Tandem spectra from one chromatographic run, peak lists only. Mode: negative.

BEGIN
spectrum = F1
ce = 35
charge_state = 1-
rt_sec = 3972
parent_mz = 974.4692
#Product m/z,INTENSITY
290.0582,24
306.1798,40
306.9041,84
308.1540,1000
606.0344,42
902.2765,31
908.1711,34
912.4760,157
914.3447,35
956.3465,273
END

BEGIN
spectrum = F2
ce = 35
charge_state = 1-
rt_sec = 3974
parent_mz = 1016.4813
#Product m/z,INTENSITY
290.1148,25
306.0741,96
308.0693,1000
685.9072,26
707.0609,46
929.3646,54
937.0211,25
971.7981,77
992.3993,35
998.2616,573
END

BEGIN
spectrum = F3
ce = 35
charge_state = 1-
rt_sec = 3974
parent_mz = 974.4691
#Product m/z,INTENSITY
290.0203,115
306.1900,42
307.1866,108
308.1801,1000
647.9770,22
694.7687,21
753.3345,22
912.3362,122
955.7932,32
956.5332,209
END

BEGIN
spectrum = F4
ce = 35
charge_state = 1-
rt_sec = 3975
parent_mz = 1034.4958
#Product m/z,INTENSITY
305.9649,286
699.2651,113
703.4677,191
812.2162,146
905.4583,124
946.9905,117
954.8864,107
972.3481,486
998.3887,433
1016.3905,1000
END

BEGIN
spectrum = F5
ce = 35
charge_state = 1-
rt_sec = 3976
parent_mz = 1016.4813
#Product m/z,INTENSITY
290.1035,45
306.1995,38
308.1475,1000
784.5465,51
838.3076,24
936.1411,32
972.3447,53
998.1160,512
998.7217,52
1001.6060,29
END

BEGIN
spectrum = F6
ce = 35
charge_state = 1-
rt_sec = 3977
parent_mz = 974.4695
#Product m/z,INTENSITY
272.2430,69
306.1917,43
307.3752,96
308.1687,1000
400.3837,38
902.6232,77
912.3367,156
938.3475,34
941.7938,34
956.2568,380
END

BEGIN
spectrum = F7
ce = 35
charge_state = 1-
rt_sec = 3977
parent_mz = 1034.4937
#Product m/z,INTENSITY
306.1197,585
699.5085,109
725.5370,93
820.5795,107
853.1189,94
972.4915,411
980.3721,244
990.2273,261
998.4874,146
1016.3278,1000
END

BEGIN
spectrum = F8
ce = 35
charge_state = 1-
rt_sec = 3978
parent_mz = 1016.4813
#Product m/z,INTENSITY
308.1321,1000
323.6766,119
747.3816,181
894.1018,182
955.3820,454
961.4127,130
973.4583,367
986.1069,190
987.0581,72
999.3474,973
END

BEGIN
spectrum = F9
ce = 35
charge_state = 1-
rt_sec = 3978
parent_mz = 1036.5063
#Product m/z,INTENSITY
308.1707,1000
376.0351,97
587.2732,273
588.2698,106
640.9419,96
745.2321,137
974.3988,525
1000.3071,323
1017.8202,260
1018.6138,272
END

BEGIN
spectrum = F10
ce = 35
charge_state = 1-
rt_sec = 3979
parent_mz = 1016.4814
#Product m/z,INTENSITY
308.0672,1000
376.1352,51
455.1574,34
781.7302,53
784.0769,54
919.0808,23
955.4067,146
986.0039,72
997.8816,37
999.2611,250
END

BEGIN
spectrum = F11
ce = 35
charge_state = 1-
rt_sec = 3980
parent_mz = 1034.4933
#Product m/z,INTENSITY
306.1422,1000
308.1706,394
309.3526,217
847.1750,137
880.9503,162
905.6171,133
954.4786,161
972.4929,334
998.4614,404
1016.2061,771
END

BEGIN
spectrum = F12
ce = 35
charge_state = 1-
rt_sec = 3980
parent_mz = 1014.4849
#Product m/z,INTENSITY
303.8842,27
306.0911,1000
757.5476,69
930.8893,71
950.6959,71
952.1060,42
954.4149,23
967.4465,127
970.1768,34
996.3925,472
END

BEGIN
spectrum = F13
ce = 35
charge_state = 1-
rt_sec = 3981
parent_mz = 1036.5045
#Product m/z,INTENSITY
308.2013,1000
587.3394,82
588.3345,162
650.3135,97
660.1481,113
754.4595,98
974.3250,321
1000.4553,388
1016.9756,141
1018.4752,842
END

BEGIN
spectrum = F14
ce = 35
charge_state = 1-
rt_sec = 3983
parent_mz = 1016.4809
#Product m/z,INTENSITY
290.3207,34
306.0745,130
308.0655,1000
309.2729,238
562.4069,33
814.8164,37
841.3357,37
955.3973,135
985.2051,61
999.4777,478
END

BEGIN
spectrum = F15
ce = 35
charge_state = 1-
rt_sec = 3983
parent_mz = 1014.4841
#Product m/z,INTENSITY
306.1687,1000
647.4751,45
792.1113,69
891.5070,38
906.7456,109
934.5557,32
952.2534,185
978.1860,49
996.1461,387
996.8318,55
END

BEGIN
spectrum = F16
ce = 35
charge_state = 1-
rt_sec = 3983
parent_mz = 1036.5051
#Product m/z,INTENSITY
308.1168,1000
474.3851,109
587.0849,156
796.4225,233
907.2911,344
956.5431,149
961.6432,88
974.6016,447
991.1063,89
1018.2963,970
END

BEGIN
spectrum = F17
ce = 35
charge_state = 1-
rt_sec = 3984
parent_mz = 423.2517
#Product m/z,INTENSITY
167.0711,14
255.2889,1000
405.3116,13
END

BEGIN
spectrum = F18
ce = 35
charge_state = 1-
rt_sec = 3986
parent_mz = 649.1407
#Product m/z,INTENSITY
398.2806,11
603.0309,28
605.1367,1000
605.7645,12
END

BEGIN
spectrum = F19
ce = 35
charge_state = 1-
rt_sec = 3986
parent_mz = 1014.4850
#Product m/z,INTENSITY
287.9801,89
306.0482,995
711.5405,71
731.0295,81
839.7455,28
873.2979,64
885.6288,139
952.4702,113
996.2544,1000
996.9692,34
END

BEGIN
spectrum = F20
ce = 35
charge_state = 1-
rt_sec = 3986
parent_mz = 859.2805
#Product m/z,INTENSITY
727.1524,1000
727.7964,13
END

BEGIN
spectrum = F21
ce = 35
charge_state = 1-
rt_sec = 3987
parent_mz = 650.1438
#Product m/z,INTENSITY
241.3048,21
399.2865,42
461.8022,23
469.8702,19
492.2847,15
603.8016,29
604.4564,110
605.2586,37
606.2389,1000
632.0481,31
END

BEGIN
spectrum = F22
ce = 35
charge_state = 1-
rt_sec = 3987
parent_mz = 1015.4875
#Product m/z,INTENSITY
289.2598,41
306.0936,1000
307.1604,181
597.2855,65
859.7784,74
910.6112,36
943.9620,173
955.3186,61
971.2263,76
997.1809,102
END

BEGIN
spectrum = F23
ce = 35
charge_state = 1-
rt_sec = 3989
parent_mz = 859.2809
#Product m/z,INTENSITY
551.2449,12
683.3355,11
727.1727,1000
END

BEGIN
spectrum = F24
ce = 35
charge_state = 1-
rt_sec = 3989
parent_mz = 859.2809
#Product m/z,INTENSITY
727.3035,148
728.2366,1000
END

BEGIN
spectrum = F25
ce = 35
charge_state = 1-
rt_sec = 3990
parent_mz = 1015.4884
#Product m/z,INTENSITY
289.1643,42
306.2372,1000
307.2621,417
840.4979,82
847.2986,55
879.6791,26
886.3771,73
939.3407,38
978.7024,120
997.3041,306
END

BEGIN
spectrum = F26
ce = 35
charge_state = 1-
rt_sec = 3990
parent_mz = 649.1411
#Product m/z,INTENSITY
440.9332,33
503.5330,46
583.7493,39
600.6780,39
603.3530,78
605.6526,352
606.3195,1000
627.9459,108
628.9282,47
632.6063,63
END

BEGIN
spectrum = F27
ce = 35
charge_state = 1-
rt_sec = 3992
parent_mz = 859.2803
#Product m/z,INTENSITY
551.2755,11
727.1790,1000
END

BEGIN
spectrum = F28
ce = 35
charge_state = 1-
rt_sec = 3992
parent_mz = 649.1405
#Product m/z,INTENSITY
588.2128,10
605.2930,1000
END

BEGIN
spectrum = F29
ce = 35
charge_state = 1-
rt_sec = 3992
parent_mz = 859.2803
#Product m/z,INTENSITY
727.3779,211
728.2387,1000
END

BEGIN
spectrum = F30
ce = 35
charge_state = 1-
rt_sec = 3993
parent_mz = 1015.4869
#Product m/z,INTENSITY
306.1334,1000
307.0274,105
484.1168,36
683.9134,102
706.3890,31
814.0035,99
953.6853,41
978.9905,31
983.2870,52
997.2251,259
END

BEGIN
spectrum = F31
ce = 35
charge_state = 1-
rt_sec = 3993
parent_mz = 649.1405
#Product m/z,INTENSITY
316.0819,27
364.1625,19
453.2856,42
516.2218,19
558.0370,22
564.0507,20
578.2485,20
589.1147,23
604.4935,23
606.1978,1000
END

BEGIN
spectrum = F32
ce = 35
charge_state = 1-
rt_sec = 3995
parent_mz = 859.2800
#Product m/z,INTENSITY
552.2487,12
683.0789,10
727.3503,180
728.2292,1000
END

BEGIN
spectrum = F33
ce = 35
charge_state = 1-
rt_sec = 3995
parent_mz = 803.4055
#Product m/z,INTENSITY
397.2291,54
499.5422,21
591.1555,62
626.6979,16
717.2717,47
756.5956,29
757.5724,54
783.3972,14
784.7787,118
785.4179,1000
END

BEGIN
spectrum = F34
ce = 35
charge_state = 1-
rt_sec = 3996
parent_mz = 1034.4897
#Product m/z,INTENSITY
306.1136,445
308.0694,429
473.2090,769
659.2058,337
715.4474,157
854.8582,243
955.2598,242
973.1232,856
990.9082,1000
1017.2500,312
END

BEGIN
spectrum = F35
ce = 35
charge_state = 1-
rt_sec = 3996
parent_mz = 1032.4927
#Product m/z,INTENSITY
306.0305,193
468.3604,644
550.2103,249
701.7724,344
864.9624,919
903.5432,193
944.4940,605
952.3127,237
986.3374,629
1014.3080,1000
END

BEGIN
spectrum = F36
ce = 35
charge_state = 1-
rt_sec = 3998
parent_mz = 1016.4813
#Product m/z,INTENSITY
306.2893,36
308.1637,1000
340.0616,23
734.3499,22
952.0742,23
953.5044,36
954.3861,60
969.5344,17
980.8489,37
998.2424,199
END

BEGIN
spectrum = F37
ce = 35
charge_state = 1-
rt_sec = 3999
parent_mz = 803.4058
#Product m/z,INTENSITY
379.1473,53
397.1027,46
591.2302,77
609.3610,58
623.8459,14
741.4180,15
743.5497,28
757.6125,20
759.3047,27
785.4753,1000
END

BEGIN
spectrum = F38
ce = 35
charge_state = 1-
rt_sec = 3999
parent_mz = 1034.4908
#Product m/z,INTENSITY
356.1188,1000
473.6738,801
704.6025,402
705.8260,657
762.3335,762
946.3351,528
973.4912,547
999.5443,677
1014.4026,443
1017.3729,921
END

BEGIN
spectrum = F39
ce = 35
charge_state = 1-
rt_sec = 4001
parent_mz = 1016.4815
#Product m/z,INTENSITY
306.0613,43
307.0345,45
308.0435,1000
774.2634,13
884.6149,11
886.2838,11
954.4993,120
972.2727,36
998.2192,274
END

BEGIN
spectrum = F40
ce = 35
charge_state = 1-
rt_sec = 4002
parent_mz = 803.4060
#Product m/z,INTENSITY
379.1813,26
397.3215,28
573.2899,14
591.2703,88
605.2258,18
609.2324,49
673.8442,13
738.9413,20
759.4168,17
785.4679,1000
END

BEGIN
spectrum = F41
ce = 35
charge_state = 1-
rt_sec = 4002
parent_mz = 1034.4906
#Product m/z,INTENSITY
632.3809,385
703.5714,337
812.2648,615
843.6444,462
905.8218,651
914.5521,348
971.6049,617
972.6243,1000
998.3365,787
1018.1226,933
END

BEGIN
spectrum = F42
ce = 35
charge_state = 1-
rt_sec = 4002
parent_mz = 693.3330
#Product m/z,INTENSITY
415.1843,105
428.9612,31
431.0778,73
485.3754,29
517.5349,28
597.2956,30
632.4272,49
647.2136,1000
648.5948,92
675.3067,105
END

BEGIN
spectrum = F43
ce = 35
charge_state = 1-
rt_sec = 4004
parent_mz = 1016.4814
#Product m/z,INTENSITY
306.0285,94
308.1326,1000
742.6065,15
887.0814,20
935.4640,22
936.3257,23
954.6030,63
972.3839,20
998.3113,244
998.9587,16
END

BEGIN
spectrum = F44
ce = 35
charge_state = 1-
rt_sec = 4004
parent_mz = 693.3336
#Product m/z,INTENSITY
397.3503,45
413.2301,42
486.1593,44
633.4423,47
647.1248,1000
648.0021,53
649.3749,117
657.1063,41
669.7233,49
675.2474,99
END

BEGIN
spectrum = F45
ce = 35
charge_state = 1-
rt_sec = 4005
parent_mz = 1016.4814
#Product m/z,INTENSITY
308.1136,1000
309.1871,265
486.3600,51
569.2303,77
687.5353,57
828.9087,51
908.8040,48
955.4031,143
973.5630,88
999.1021,318
END

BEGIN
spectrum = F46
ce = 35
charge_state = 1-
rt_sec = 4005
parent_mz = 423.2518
#Product m/z,INTENSITY
167.0241,16
255.3171,1000
379.2450,12
END

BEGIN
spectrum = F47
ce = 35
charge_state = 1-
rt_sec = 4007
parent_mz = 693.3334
#Product m/z,INTENSITY
397.1761,102
413.2700,22
545.1432,21
607.9117,23
617.0303,24
647.0665,1000
648.3929,42
650.1042,32
674.5789,20
675.2632,60
END

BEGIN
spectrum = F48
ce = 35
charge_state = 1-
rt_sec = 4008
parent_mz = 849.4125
#Product m/z,INTENSITY
277.2540,361
452.2939,293
563.0460,333
653.3483,253
684.3495,292
761.0908,1000
784.9376,397
800.1490,360
830.9000,281
831.9373,496
END

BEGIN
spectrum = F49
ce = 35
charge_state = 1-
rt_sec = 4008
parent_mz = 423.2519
#Product m/z,INTENSITY
167.0595,10
184.8577,11
255.3145,1000
END

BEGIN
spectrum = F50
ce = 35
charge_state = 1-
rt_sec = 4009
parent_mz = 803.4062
#Product m/z,INTENSITY
584.3943,23
591.0933,30
592.1835,71
610.3635,27
743.7867,24
757.9826,45
758.6524,30
760.5080,35
785.8942,234
786.5464,1000
END

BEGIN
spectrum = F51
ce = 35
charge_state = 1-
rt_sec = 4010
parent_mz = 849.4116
#Product m/z,INTENSITY
522.1540,444
752.7542,642
763.4352,279
787.3780,344
789.1976,444
805.3301,943
831.1066,1000
END

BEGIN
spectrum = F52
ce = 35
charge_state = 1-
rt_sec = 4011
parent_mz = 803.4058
#Product m/z,INTENSITY
429.6536,38
473.5765,29
592.1307,33
609.2302,19
610.1844,24
741.1359,19
757.7950,43
758.5516,75
760.2563,23
786.3682,1000
END

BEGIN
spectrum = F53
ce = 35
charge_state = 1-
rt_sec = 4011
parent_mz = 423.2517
#Product m/z,INTENSITY
167.0185,14
185.0781,11
255.2934,1000
END

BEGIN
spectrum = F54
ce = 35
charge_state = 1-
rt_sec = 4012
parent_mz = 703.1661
#Product m/z,INTENSITY
617.2966,23
659.1238,1000
685.0832,15
END

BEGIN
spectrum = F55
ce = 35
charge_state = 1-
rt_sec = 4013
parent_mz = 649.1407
#Product m/z,INTENSITY
397.1585,68
398.0842,68
415.2448,25
416.3525,24
605.2414,1000
630.2495,14
631.3918,12
END

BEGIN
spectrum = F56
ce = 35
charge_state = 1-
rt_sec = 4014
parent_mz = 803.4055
#Product m/z,INTENSITY
379.2950,28
397.2374,24
545.2122,18
591.1472,45
592.3664,41
609.2314,27
678.2145,22
758.1281,23
760.4384,12
786.4329,1000
END

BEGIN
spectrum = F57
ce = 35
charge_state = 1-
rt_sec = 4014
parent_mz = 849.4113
#Product m/z,INTENSITY
269.1289,252
277.3310,330
465.3032,239
510.7662,304
539.6636,450
540.6528,325
593.5446,556
751.6118,447
805.4050,1000
818.2571,550
END

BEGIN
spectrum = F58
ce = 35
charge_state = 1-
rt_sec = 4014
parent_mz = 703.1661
#Product m/z,INTENSITY
451.2908,16
513.1926,14
615.3264,20
617.2130,28
659.0917,1000
END

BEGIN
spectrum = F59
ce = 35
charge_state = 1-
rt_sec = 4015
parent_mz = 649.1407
#Product m/z,INTENSITY
399.2241,35
404.8032,17
417.2861,22
565.7203,21
581.7922,33
589.1620,20
606.2452,1000
631.1723,34
632.0546,62
633.0606,33
END

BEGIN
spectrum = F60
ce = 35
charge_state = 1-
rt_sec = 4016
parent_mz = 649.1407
#Product m/z,INTENSITY
396.7543,19
398.2101,18
416.4224,18
568.2859,17
589.3095,21
604.5262,34
605.1478,1000
630.3065,14
631.2826,12
END

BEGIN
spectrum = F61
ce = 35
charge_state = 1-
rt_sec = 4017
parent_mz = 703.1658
#Product m/z,INTENSITY
617.0735,25
659.1689,1000
END

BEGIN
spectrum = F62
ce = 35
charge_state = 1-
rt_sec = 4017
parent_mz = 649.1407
#Product m/z,INTENSITY
350.3898,39
529.1879,29
568.8736,35
603.5638,58
604.5828,101
605.6005,76
606.3036,1000
627.6531,37
631.2525,60
632.2270,45
END

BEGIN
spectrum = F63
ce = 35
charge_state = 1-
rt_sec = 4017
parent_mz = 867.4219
#Product m/z,INTENSITY
587.3116,410
593.3499,583
681.0063,333
749.1581,534
755.0456,376
786.6336,462
803.1342,435
823.5512,1000
827.0040,412
849.1992,638
END

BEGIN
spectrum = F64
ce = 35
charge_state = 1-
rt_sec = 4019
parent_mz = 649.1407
#Product m/z,INTENSITY
315.1475,15
325.3277,10
397.3303,11
398.3538,28
605.2371,1000
606.2992,10
631.2245,19
END

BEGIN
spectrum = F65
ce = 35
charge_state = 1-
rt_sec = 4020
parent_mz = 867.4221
#Product m/z,INTENSITY
565.3122,83
631.7101,99
693.2878,88
780.1295,128
781.5620,109
785.0429,118
809.6282,179
823.4359,1000
836.7139,123
849.4247,134
END

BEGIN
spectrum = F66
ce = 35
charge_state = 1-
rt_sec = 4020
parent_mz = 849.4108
#Product m/z,INTENSITY
519.0245,391
539.4995,457
554.3741,521
671.2274,698
720.5889,622
738.6086,1000
758.7095,438
763.1171,609
790.7440,866
804.3229,599
END

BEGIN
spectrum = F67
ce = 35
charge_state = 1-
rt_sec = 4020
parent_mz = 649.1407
#Product m/z,INTENSITY
308.1457,18
425.9315,24
443.5359,28
487.2390,64
488.4555,69
537.9739,25
587.5598,21
604.4881,65
606.1490,1000
606.7899,18
END

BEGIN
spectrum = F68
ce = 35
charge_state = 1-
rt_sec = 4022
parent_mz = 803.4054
#Product m/z,INTENSITY
397.2281,40
405.2402,10
591.1852,86
608.7161,14
609.3636,46
743.4899,12
759.1529,18
785.4091,1000
END

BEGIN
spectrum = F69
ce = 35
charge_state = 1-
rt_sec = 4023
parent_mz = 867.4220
#Product m/z,INTENSITY
605.3503,965
611.4644,674
617.2672,484
705.7426,577
709.1655,864
783.0499,904
805.7310,617
807.5531,1000
845.6871,436
849.1291,755
END

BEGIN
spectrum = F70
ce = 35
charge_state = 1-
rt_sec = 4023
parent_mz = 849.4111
#Product m/z,INTENSITY
540.5784,379
567.5037,352
611.5381,524
713.1437,286
716.2125,783
747.4380,430
750.1347,475
790.5033,1000
831.0975,219
833.0942,259
END

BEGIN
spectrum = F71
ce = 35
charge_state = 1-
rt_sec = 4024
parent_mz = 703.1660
#Product m/z,INTENSITY
452.2774,15
618.2400,43
658.5881,52
659.4317,333
660.2993,1000
672.7573,14
685.1536,15
686.2354,18
687.4447,12
END

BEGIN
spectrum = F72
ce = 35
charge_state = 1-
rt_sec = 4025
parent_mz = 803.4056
#Product m/z,INTENSITY
397.2397,32
415.1469,11
591.2135,83
609.2935,57
759.5002,12
785.4688,1000
END

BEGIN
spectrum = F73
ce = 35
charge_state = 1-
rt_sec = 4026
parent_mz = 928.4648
#Product m/z,INTENSITY
327.2614,329
545.3075,162
563.2774,66
589.3737,72
676.3165,64
797.3264,146
823.5297,498
841.3996,1000
884.4165,197
910.3937,616
END

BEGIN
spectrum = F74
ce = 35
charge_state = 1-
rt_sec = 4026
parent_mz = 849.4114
#Product m/z,INTENSITY
315.2628,403
539.5013,833
540.6471,619
726.1092,494
749.1744,497
753.4567,419
768.5600,1000
803.9823,441
829.9825,609
832.6388,824
END

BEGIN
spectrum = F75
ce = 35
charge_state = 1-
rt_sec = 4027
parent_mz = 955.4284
#Product m/z,INTENSITY
774.3829,81
808.3510,237
834.4452,432
836.3847,26
866.3387,52
868.3461,1000
875.4459,48
894.3180,155
895.3506,402
937.4792,39
END

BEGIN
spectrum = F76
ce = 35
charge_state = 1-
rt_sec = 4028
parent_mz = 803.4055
#Product m/z,INTENSITY
379.1009,16
397.1929,34
405.2986,14
591.1806,94
609.2447,43
759.2307,17
785.3991,1000
END

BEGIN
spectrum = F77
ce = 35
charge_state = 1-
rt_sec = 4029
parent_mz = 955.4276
#Product m/z,INTENSITY
774.3730,127
807.7708,51
808.4594,292
834.3980,560
866.3506,97
867.8101,309
868.4172,1000
875.5025,56
894.4197,216
895.3889,555
END

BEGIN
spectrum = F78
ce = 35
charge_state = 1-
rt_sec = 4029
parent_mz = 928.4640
#Product m/z,INTENSITY
327.3015,431
545.1262,184
563.1968,112
797.4074,135
823.3947,762
840.6318,95
841.3598,1000
867.5696,87
884.4270,303
910.4078,946
END

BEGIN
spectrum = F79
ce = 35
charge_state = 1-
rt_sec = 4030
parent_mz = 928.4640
#Product m/z,INTENSITY
327.2181,358
328.2864,149
545.4849,204
546.3710,162
823.8616,199
824.5880,572
841.9167,482
842.5241,885
885.5220,228
911.4300,1000
END

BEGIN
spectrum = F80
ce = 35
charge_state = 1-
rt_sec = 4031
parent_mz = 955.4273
#Product m/z,INTENSITY
774.5503,83
808.4410,242
834.4035,392
836.5002,36
866.4858,51
868.3403,1000
875.4926,51
893.8466,41
894.5733,192
895.4518,411
END

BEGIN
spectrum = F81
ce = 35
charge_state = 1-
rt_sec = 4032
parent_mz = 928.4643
#Product m/z,INTENSITY
310.1635,89
327.2474,428
545.2485,240
563.3253,116
589.3562,101
797.3256,83
823.3888,630
841.4276,1000
884.2843,261
910.3332,841
END

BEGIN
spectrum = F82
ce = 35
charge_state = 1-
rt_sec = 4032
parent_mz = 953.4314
#Product m/z,INTENSITY
774.5222,100
806.3191,184
832.4903,64
834.4508,398
864.3924,32
866.4145,1000
875.4843,52
892.4026,131
893.4922,419
935.4337,23
END

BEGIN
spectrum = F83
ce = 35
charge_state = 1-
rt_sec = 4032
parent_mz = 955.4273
#Product m/z,INTENSITY
775.4868,79
808.5746,73
809.4360,279
834.3126,67
835.4424,440
867.5457,82
868.5893,255
869.3873,1000
895.5277,307
896.3798,435
END

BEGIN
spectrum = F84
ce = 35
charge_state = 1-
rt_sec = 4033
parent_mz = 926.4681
#Product m/z,INTENSITY
325.2381,447
543.2858,108
561.2973,101
569.3553,79
587.2646,70
795.4708,72
821.3915,508
839.4250,1000
882.3504,163
908.4072,714
END

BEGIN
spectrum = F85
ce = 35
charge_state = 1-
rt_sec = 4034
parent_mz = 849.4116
#Product m/z,INTENSITY
653.2805,553
751.6785,920
762.6683,748
763.3739,857
773.8223,1000
787.1000,774
789.3373,573
790.5895,574
805.0900,774
831.4894,538
END

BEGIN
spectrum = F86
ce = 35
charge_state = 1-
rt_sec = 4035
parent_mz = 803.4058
#Product m/z,INTENSITY
379.0277,26
396.9462,43
591.0332,36
592.1578,44
610.2029,28
743.6984,17
744.5010,16
757.2842,27
760.2870,24
786.3856,1000
END

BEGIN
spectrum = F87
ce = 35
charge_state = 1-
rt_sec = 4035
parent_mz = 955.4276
#Product m/z,INTENSITY
775.4839,84
808.6197,90
809.4918,190
834.4966,111
835.4572,561
868.4213,258
869.3937,1000
876.3660,75
895.2424,275
896.4968,509
END

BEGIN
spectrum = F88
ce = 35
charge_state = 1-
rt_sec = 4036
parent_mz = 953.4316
#Product m/z,INTENSITY
774.4696,115
806.5135,278
832.3818,57
834.4355,434
864.3682,52
865.8867,151
866.5330,1000
875.3844,42
892.3521,247
893.4107,519
END

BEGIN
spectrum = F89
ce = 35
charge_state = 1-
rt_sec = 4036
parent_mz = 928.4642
#Product m/z,INTENSITY
310.1880,133
327.1649,379
545.4014,127
546.3553,196
798.4166,166
824.3554,603
841.5148,156
842.4848,1000
885.3102,302
911.2910,974
END

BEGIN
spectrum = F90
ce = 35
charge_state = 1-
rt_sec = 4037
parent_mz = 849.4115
#Product m/z,INTENSITY
506.9522,209
539.5032,208
574.7743,351
611.0846,436
727.0699,254
788.2757,389
790.0793,232
805.1298,1000
813.0378,201
831.3164,541
END

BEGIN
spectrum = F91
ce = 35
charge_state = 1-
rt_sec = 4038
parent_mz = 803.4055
#Product m/z,INTENSITY
398.2822,23
434.4201,17
591.3442,37
592.1970,49
609.3987,36
610.2375,38
758.2759,30
760.2436,31
785.7339,207
786.4938,1000
END

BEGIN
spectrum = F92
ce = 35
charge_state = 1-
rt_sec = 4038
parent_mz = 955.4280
#Product m/z,INTENSITY
775.3682,62
808.6185,77
809.4440,172
834.4521,55
835.5057,484
868.3331,133
869.4705,1000
895.3093,266
896.4380,537
938.4682,53
END

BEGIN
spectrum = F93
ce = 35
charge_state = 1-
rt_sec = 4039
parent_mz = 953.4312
#Product m/z,INTENSITY
774.4747,82
806.3638,232
832.3035,71
834.4390,399
864.3476,60
866.4636,1000
875.3627,49
892.4142,144
893.4534,469
935.3974,44
END

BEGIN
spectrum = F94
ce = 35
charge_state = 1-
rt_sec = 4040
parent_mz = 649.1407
#Product m/z,INTENSITY
416.3999,15
490.1843,12
522.2351,13
588.1467,11
605.1750,1000
606.0435,17
611.2584,13
628.4852,21
END

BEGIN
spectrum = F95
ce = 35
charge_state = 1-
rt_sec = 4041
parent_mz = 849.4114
#Product m/z,INTENSITY
751.5671,253
759.3488,212
762.6414,726
763.7925,255
805.2816,670
805.9831,347
812.9818,269
827.0969,1000
830.9130,327
831.6456,338
END

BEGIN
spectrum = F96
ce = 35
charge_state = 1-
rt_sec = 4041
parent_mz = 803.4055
#Product m/z,INTENSITY
380.4129,16
591.3931,31
592.1584,60
610.2641,28
743.4634,17
747.3321,14
757.6021,21
758.6938,18
785.7822,268
786.5221,1000
END

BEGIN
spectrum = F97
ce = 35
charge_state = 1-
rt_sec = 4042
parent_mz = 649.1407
#Product m/z,INTENSITY
299.8633,31
490.1913,22
604.2558,68
605.1951,65
606.2272,1000
607.2300,39
621.3564,23
630.0483,31
631.7004,33
633.1641,23
END

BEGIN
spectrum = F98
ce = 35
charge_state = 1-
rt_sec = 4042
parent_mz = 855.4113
#Product m/z,INTENSITY
256.2051,135
474.4220,49
492.2878,283
605.5222,43
724.4838,72
750.2761,90
768.3896,1000
794.4117,110
811.3432,302
837.2250,145
END

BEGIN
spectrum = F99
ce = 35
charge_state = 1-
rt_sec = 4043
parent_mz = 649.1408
#Product m/z,INTENSITY
502.1378,10
576.2861,11
587.6341,15
600.5505,10
605.2096,1000
605.9893,13
618.2380,11
631.2429,25
640.2344,11
END

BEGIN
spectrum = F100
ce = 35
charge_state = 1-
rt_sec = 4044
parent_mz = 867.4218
#Product m/z,INTENSITY
539.0446,708
610.4897,234
683.4092,563
780.7368,520
805.0504,239
807.2382,463
808.3689,793
820.7037,282
823.6385,1000
846.8764,260
END

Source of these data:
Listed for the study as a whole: Petroselinum crispum, blank sample
MS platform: LTQ-FT (Thermo Fisher Scientific)
This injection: tissue: shoot; cultivar: Paramount; treatment: greenhouse grown, 34S labeled
Data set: LC-MS analysis of parsley
